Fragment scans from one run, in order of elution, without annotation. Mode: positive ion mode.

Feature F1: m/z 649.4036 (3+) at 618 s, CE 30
**<8%** 164.1045	239.1495	243.6535	252.1664	256.1660	314.8661	327.2012	775.4851	797.5016	819.5130	841.5236	872.5427	916.5666
**8-33%** 134.0896	146.0939	155.0992	175.0965	207.6389	221.6405	229.6518	243.1516	251.6652	265.1647	270.8408	273.6777	283.1759	285.5163	295.6914	300.1915	309.1911	353.2183	649.4035	863.5378
**>33%** 177.1123	199.1255	221.1387

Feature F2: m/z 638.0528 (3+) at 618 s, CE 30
**<8%** 134.0895	164.1050	168.1072	175.0966	190.1205	199.6276	221.6414	265.1646	283.1760	309.1918	327.2015
**8-33%** 146.0939	155.0991	199.1255	243.1518
**>33%** 133.0860	177.1123	221.1390

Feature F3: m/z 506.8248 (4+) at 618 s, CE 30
**<8%** 164.1048	168.1069	178.1155	199.6271	243.6526	252.1675	256.1645	317.7050	327.2018	353.2185	498.8166	591.3646	635.3895	652.4103	696.4396
**8-33%** 146.0939	155.0992	175.0966	207.6390	221.6402	229.6522	243.1520	251.6654	265.1648	270.8401	273.6779	283.1758	285.5155	295.6918	300.1919	309.1915	498.3120	498.5634
**>33%** 177.1124	199.1255	221.1389

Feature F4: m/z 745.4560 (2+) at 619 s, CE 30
**<8%** 131.0707	134.0897	155.0989	161.0814	175.0965	199.1259	207.6380	219.1252	229.6526	239.1497	243.1524	251.6661	265.1649	265.6628	273.6780	283.1753	287.6764	317.7056	327.2035	353.2177	722.9450	723.4553	737.9543	772.3588	1004.6279	1164.6891	1181.7695
**8-33%** 117.0548	117.0907	177.1121	205.1069	221.1391	736.9429	737.4507
**>33%** 133.0860	745.4565

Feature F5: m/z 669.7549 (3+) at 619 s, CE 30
**8-33%** 146.0938	155.0990	175.0965	207.6386	229.6522	243.1518	251.6650	265.1650	270.8403	273.6779	283.1752	285.5155	295.6912	300.1909	320.5419	327.1999	335.2183	353.2181	658.4060	658.7394	664.7488	665.0822	819.5127	841.5246	842.0289	863.5356	885.5540	907.5613	916.5676	1004.6177
**>33%** 177.1122	199.1253	221.1387	664.0804	664.4143	669.7556

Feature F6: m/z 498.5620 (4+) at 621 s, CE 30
**<8%** 164.1046	168.1072	177.6141	178.1151	243.6536	270.8398	285.5163	309.1911	353.2172	371.2280	591.3635	740.4643	741.4683
**8-33%** 146.0939	149.0237	155.0992	175.0965	190.1201	193.0497	194.0534	199.6273	207.6389	221.6405	229.6522	238.0794	243.1519	251.6653	265.1648	273.6776	281.1024	283.1747	327.2023
**>33%** 177.1123	199.1254	221.1387	237.0762

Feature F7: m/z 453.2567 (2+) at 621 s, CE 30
**<8%** 295.6486	317.6617	325.6735	339.1724	413.1813	444.7445
**8-33%** 88.0234	110.5380	133.0860	149.0235	176.0760	177.1121	193.0497	237.0762	251.1201	273.1333	281.1025	295.1472	317.1604	325.1288	369.1548	436.2306	436.7322
**>33%** 89.0599	110.0364

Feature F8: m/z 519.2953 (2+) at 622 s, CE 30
**<8%** 80.0548	90.0631	102.0675	134.0893	199.1252	238.0794	281.1023	325.1286	510.7841	828.5162
**8-33%** 73.0289	87.0442	110.0363	149.0235	177.1122	194.0529	221.1386	784.4888
**>33%** 89.0598	133.0859	193.0496	237.0759

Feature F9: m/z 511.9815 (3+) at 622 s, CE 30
**<8%** 110.0363	117.0547	117.0909	131.0703	134.0893	146.0938	175.0966	207.6386	221.6398	243.6508	251.6653	265.1649	265.6638	283.1762
**8-33%** 124.0807	149.0236	155.0990	194.0531	199.1255	205.1073	221.1387	229.6520	238.0796	243.1520
**>33%** 133.0859	177.1122	193.0497	237.0760

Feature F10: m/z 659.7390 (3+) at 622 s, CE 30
**<8%** 310.5263	804.4885	914.5539
**8-33%** 146.0936	147.0652	155.0990	168.1068	175.0965	191.0916	199.1253	207.6391	229.6519	235.1172	236.6413	243.1517	251.6646	258.6540	265.1641	273.6781	280.6675	283.1743	295.6917	302.6813	309.1902	648.3915	648.7300	654.7336	848.5090	870.5292	871.0250	892.5325
**>33%** 177.1121	221.1385	654.0646	654.3991	659.7402

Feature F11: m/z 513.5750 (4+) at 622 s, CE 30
**<8%** 164.1048	168.1072	175.0963	177.6138	178.1156	190.1202	243.6537	256.1642	285.5170	285.8499	300.1907	309.1905	317.7045	327.2019	353.2177	397.2438	591.3618	635.3893	679.4122	696.4376
**8-33%** 146.0938	155.0991	199.6270	207.6388	221.6405	229.6521	243.1515	251.6649	265.1646	270.8404	273.6782	283.1755	295.6913
**>33%** 177.1122	199.1253	221.1387

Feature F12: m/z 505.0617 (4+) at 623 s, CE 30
**<8%** 177.6142	178.1158	190.1203	197.6257	207.6387	219.1233	229.6524	238.0791	239.1496	243.6531	251.6653	270.8400	309.1913	353.2175	371.2281	415.2555	459.2811	635.3873
**8-33%** 146.0941	155.0993	164.1045	168.1071	175.0967	193.0500	199.6276	221.6407	237.0762	243.1518	265.1650	283.1756	327.2018
**>33%** 177.1123	199.1254	221.1389

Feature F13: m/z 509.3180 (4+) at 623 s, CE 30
**<8%** 164.1048	177.6140	178.1158	190.1201	199.6270	239.1499	243.6534	273.6783	309.1915	327.2029	353.2168	371.2275	397.2437	415.2557	635.3882	679.4150
**8-33%** 146.0939	155.0992	168.1071	175.0967	207.6391	221.6403	229.6521	243.1521	251.6655	265.1649	270.8402	283.1753	285.5159
**>33%** 177.1123	199.1255	221.1388

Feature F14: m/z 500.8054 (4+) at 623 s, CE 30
**<8%** 155.6012	175.6126	177.6139	178.1158	190.1199	199.6272	219.1235	221.6405	309.1907	327.2017	371.2281	415.2545
**8-33%** 146.0939	155.0993	164.1046	168.1072	175.0968	193.0497	237.0762	243.1521	265.1647	283.1758
**>33%** 177.1123	199.1255	221.1387

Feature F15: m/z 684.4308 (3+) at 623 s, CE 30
**8-33%** 146.0939	155.0993	175.0966	199.1255	207.6388	229.6521	243.1519	251.6651	265.1646	273.6785	283.1750	285.5153	295.6920	300.1915	309.1914	353.2183	673.0805	673.4158	679.4247	679.7579	841.5226	842.0265	863.5388	864.0384	885.5514	886.0557	907.5664	908.0657	929.5724	930.0811	1048.6454
**>33%** 177.1124	221.1388	678.7568	679.0906	684.4318

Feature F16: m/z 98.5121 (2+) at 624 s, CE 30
**<8%** 50.0165	81.0340	81.5112	88.0043	187.5564
**8-33%** 55.0549	57.0342	57.9356	70.0658	71.0497	72.9378	79.0546	87.0042	97.0100	113.9641
**>33%** 81.0702

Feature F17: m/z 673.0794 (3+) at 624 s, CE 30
**<8%** 164.1044	168.1076	177.6142	178.1160	221.6411	243.6525	256.1653	270.8390	273.6783	285.5153	295.6917	309.1919	371.2302	397.2426	960.5933	1004.6212	1180.7377
**8-33%** 146.0937	155.0994	175.0962	199.6273	207.6388	229.6522	243.1521	251.6645	265.1649	283.1754	327.2002	353.2179
**>33%** 177.1124	199.1256	221.1388

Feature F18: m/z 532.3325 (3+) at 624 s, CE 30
**<8%** 117.0548	131.0705	134.0893	175.0967	207.6391	221.6390	249.1341	283.1753	287.6762	511.9852	512.3189	526.6578	526.9907	532.3350	679.4169	701.4370
**8-33%** 117.0910	124.0807	155.0992	193.0496	199.1253	205.1075	221.1388	229.6521	237.0758	243.1519	243.6503	251.6653	265.1650	265.6626	273.6784	511.6506	517.3254	517.6622
**>33%** 133.0860	177.1122

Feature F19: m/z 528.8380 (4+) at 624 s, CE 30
**<8%** 178.1154	243.6531	285.8504	309.1918	314.8672	317.7048	327.2011	353.2176	520.8281	524.8314	679.4172
**8-33%** 146.0939	155.0990	164.1046	168.1071	175.0972	199.6270	207.6389	221.6406	229.6521	243.1518	251.6650	256.1643	265.1649	270.8406	273.6779	283.1759	285.5162	295.6914	300.1917	520.3259	520.5755	635.3936
**>33%** 177.1123	199.1254	221.1387

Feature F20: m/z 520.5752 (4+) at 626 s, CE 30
**<8%** 164.1046	178.1153	190.1200	194.0531	243.6532	256.1649	270.8400	273.6780	285.5154	300.1915	309.1913	327.2018	353.2174	397.2440	784.4921	785.4935
**8-33%** 146.0938	149.0236	155.0992	168.1071	175.0967	193.0498	199.6271	207.6391	221.6405	229.6520	238.0797	243.1518	251.6650	265.1650	281.1023	283.1751
**>33%** 177.1122	199.1254	221.1388	237.0761

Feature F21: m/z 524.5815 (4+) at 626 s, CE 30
**<8%** 149.0236	164.1045	178.1157	190.1200	199.6273	243.6534	285.8497	295.6916	300.1923	314.8671	353.2179	371.2287	635.3912	696.4384
**8-33%** 146.0940	155.0992	168.1072	175.0966	193.0497	207.6392	221.6407	229.6521	237.0762	243.1519	251.6649	256.1648	265.1649	270.8407	273.6781	283.1751	285.5165	309.1917	327.2027
**>33%** 177.1123	199.1254	221.1388

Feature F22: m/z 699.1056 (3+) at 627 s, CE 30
**8-33%** 146.0940	155.0991	168.1069	175.0968	199.1254	207.6387	229.6521	243.1520	251.6650	265.1652	270.8409	273.6785	283.1745	291.1918	295.6906	320.5417	353.2173	687.7579	688.0897	694.0989	863.5390	885.5501	907.5640	908.0680	929.5780	930.0773	951.5905	973.6010	1004.6304	1048.6472	1136.7051
**>33%** 177.1123	221.1387	693.4326	693.7654	699.1077

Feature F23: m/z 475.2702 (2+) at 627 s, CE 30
**<8%** 67.8660	73.0288	103.0386	154.0623	176.0756	251.1201	325.6746	347.6858	361.1849	413.1813
**8-33%** 87.0442	88.0232	110.5380	133.0860	149.0236	177.1122	193.0496	237.0762	273.1333	281.1023	295.1469	317.1602	325.1282	339.1731	369.1545	458.2450	458.7470	466.7565
**>33%** 89.0598	110.0363

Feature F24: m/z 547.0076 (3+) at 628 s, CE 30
**<8%** 131.0704	134.0894	146.0939	175.0968	193.0498	207.6388	221.6395	265.6627	270.8412	273.6783	283.1758	285.5159	295.6919	300.1912	526.6603	532.3359	541.3334	541.6697	547.0085	679.4177	723.4430
**8-33%** 117.0911	124.0808	155.0992	199.1254	205.1075	221.1389	229.6522	243.1518	243.6509	251.6650	265.1649	526.3264	532.0015
**>33%** 133.0860	177.1123

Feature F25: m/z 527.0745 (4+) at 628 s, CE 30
**<8%** 149.0240	155.6007	175.0968	177.6141	178.1158	190.1203	207.6390	219.1231	229.6523	238.0793	243.6535	251.6651	265.6664	270.8406	273.6780	309.1913	353.2180	371.2280	415.2526	459.2808
**8-33%** 146.0939	155.0992	164.1046	168.1071	193.0498	199.6272	221.6405	237.0762	243.1520	265.1649	283.1755	327.2022
**>33%** 177.1123	199.1254	221.1389

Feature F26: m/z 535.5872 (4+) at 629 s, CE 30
**<8%** 164.1048	177.6146	178.1158	190.1208	199.6270	205.1077	256.1648	295.6911	300.1916	309.1910	314.8670	327.2017	371.2277	397.2445	635.3904	679.4133	723.4432	784.4924
**8-33%** 155.0993	168.1070	175.0968	207.6388	221.6404	229.6522	243.1517	243.6535	251.6652	265.1650	270.8405	273.6778	283.1755	285.5164	353.2177
**>33%** 177.1124	199.1255	221.1389

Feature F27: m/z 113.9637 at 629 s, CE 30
**8-33%** 57.2071	84.6270	85.5794	87.6782	97.4289
**>33%** 67.8840	67.8879	97.4222

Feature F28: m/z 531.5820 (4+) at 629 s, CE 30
**<8%** 164.1046	178.1157	190.1201	199.6271	243.6526	273.6780	285.5153	295.6922	300.1913	309.1917	327.2019	353.2179	371.2295	397.2442	591.3569	679.4163	811.4922
**8-33%** 146.0940	149.0237	155.0993	168.1070	175.0966	193.0497	207.6390	221.6404	229.6523	243.1518	251.6649	265.1651	270.8409	283.1754	828.5167
**>33%** 177.1123	199.1255	221.1388	237.0762

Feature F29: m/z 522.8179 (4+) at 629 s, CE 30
**<8%** 155.6008	175.6126	177.6140	178.1156	190.1200	199.6270	219.1230	221.6399	237.0760	239.1493	243.6525	309.1917	327.2018	371.2286	415.2540	459.2809	635.3892
**8-33%** 146.0939	155.0992	164.1048	168.1070	175.0966	243.1518	265.1647	283.1755
**>33%** 177.1123	199.1254	221.1388

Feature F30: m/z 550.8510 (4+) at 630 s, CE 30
**<8%** 178.1156	199.6273	243.6536	305.8670	314.8669	317.7049	353.2169	546.5951	635.3922	696.4440	723.4427
**8-33%** 155.0992	168.1073	175.0965	207.6392	221.6404	229.6518	243.1519	251.6651	265.1651	270.8407	273.6787	283.1752	285.5157	295.6914	300.1915	309.1910	542.3393	542.5892	542.8434	546.8461	547.0955	679.4183
**>33%** 177.1123	199.1255	221.1388

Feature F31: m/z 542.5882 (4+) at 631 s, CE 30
**<8%** 149.0234	164.1046	177.6138	178.1159	256.1654	270.8404	285.5169	300.1907	327.2015	353.2177	397.2443	635.3886	679.4150	828.5144	829.5209
**8-33%** 155.0992	168.1073	175.0966	193.0499	199.6271	207.6389	221.6402	229.6520	237.0763	238.0798	243.1519	243.6533	251.6653	265.1650	273.6783	281.1022	283.1754	309.1916
**>33%** 177.1124	199.1255	221.1389

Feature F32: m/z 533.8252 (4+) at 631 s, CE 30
**<8%** 155.6009	164.1047	177.6142	178.1160	190.1202	193.0500	219.1230	221.6405	281.1025	371.2276	415.2556
**8-33%** 155.0992	168.1071	175.0969	199.6272	237.0762	243.1518	265.1647	283.1754	327.2024
**>33%** 177.1124	199.1255	221.1389

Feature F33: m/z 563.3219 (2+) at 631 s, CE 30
**<8%** 80.0548	102.0675	194.0529	229.6519	281.1020	325.1289	555.3104	563.3234
**8-33%** 87.0442	110.0363	149.0235	177.1122	221.1386	238.0794	554.8104	872.5439
**>33%** 89.0598	133.0859	193.0496	237.0759

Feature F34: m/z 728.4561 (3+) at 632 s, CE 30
**8-33%** 155.0992	175.0965	207.6388	221.6400	243.1516	251.6648	265.1643	270.8391	273.6776	283.1750	295.6911	300.1909	305.8664	327.2021	335.2174	717.1042	717.4377	864.0395	885.5517	908.0590	929.5737	930.0775	951.5925	960.5955	973.5956	974.1005	995.6155	1004.6215
**>33%** 177.1121	199.1255	221.1385	229.6518	722.7812	723.1165	723.4498	728.4567

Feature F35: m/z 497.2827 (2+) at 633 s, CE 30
**<8%** 102.0675	154.0630	198.0887	251.1212	273.1335	325.6725	347.6873	361.1869	369.6996	383.2000	391.7116	413.1813	480.7588	488.7693	489.2717
**8-33%** 73.0289	87.0443	88.0233	103.0392	110.5380	149.0235	176.0755	177.1125	193.0497	237.0760	281.1025	295.1472	317.1602	325.1288	339.1734	369.1548	480.2566
**>33%** 89.0599	110.0364	133.0860

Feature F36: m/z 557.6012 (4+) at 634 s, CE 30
**<8%** 164.1046	177.6141	178.1159	230.1538	239.1493	243.6543	252.1669	314.8667	317.7052	327.2024	371.2285	397.2444	679.4206	723.4429
**8-33%** 155.0992	168.1071	175.0966	199.6272	207.6388	221.6404	229.6520	243.1521	251.6651	256.1655	265.1650	270.8404	273.6782	283.1755	285.5164	295.6914	300.1913	309.1911	353.2171
**>33%** 177.1123	199.1255	221.1388

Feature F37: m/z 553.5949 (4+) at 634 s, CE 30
**<8%** 164.1047	177.6140	178.1156	190.1202	243.6536	256.1646	281.1028	285.5161	295.6916	300.1912	309.1911	371.2287	397.2430	679.4164	723.4406
**8-33%** 155.0992	168.1071	175.0966	193.0499	199.6271	207.6390	221.6407	229.6522	243.1518	251.6649	265.1648	270.8404	273.6784	283.1755	327.2015	353.2170	872.5450
**>33%** 177.1123	199.1255	221.1388	237.0762

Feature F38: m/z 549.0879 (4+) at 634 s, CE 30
**<8%** 177.6139	178.1160	190.1199	199.6271	207.6384	219.1232	238.0797	239.1492	243.6531	251.6652	256.1651	270.8401	285.5168	309.1914	327.2014	353.2170	371.2282	415.2531
**8-33%** 155.0992	164.1046	168.1070	175.0966	193.0497	221.6402	229.6523	237.0762	243.1519	265.1649	283.1756
**>33%** 177.1123	199.1254	221.1389

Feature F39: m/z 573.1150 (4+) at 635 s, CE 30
**<8%** 300.5254	305.8677	314.8676	353.2188	635.3925	709.4479	723.4441
**8-33%** 164.1047	168.1072	175.0965	178.1155	207.6386	221.6401	229.6520	243.1518	243.6532	251.6649	265.1645	270.8402	273.6780	283.1754	285.5160	295.6919	300.1917	309.1914	327.2000	564.3517	564.6035	564.8513	568.6097	568.8592	569.1124	679.4203
**>33%** 177.1122	199.1253	221.1387

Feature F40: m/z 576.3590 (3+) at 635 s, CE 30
**<8%** 131.0701	134.0892	146.0937	155.0991	207.6387	221.6382	265.1647	265.6623	273.6779	283.1755	287.6752	556.0108	562.0211	571.0174	679.4177	723.4418	745.4557	767.4707
**8-33%** 124.0807	149.0235	199.1253	205.1073	221.1386	229.6519	237.0760	243.1515	243.6503	251.6647	555.6766	561.3523	561.6870	570.6826	576.3605
**>33%** 133.0859	177.1122	193.0496

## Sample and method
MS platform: Thermo Scientific Q Exactive Plus
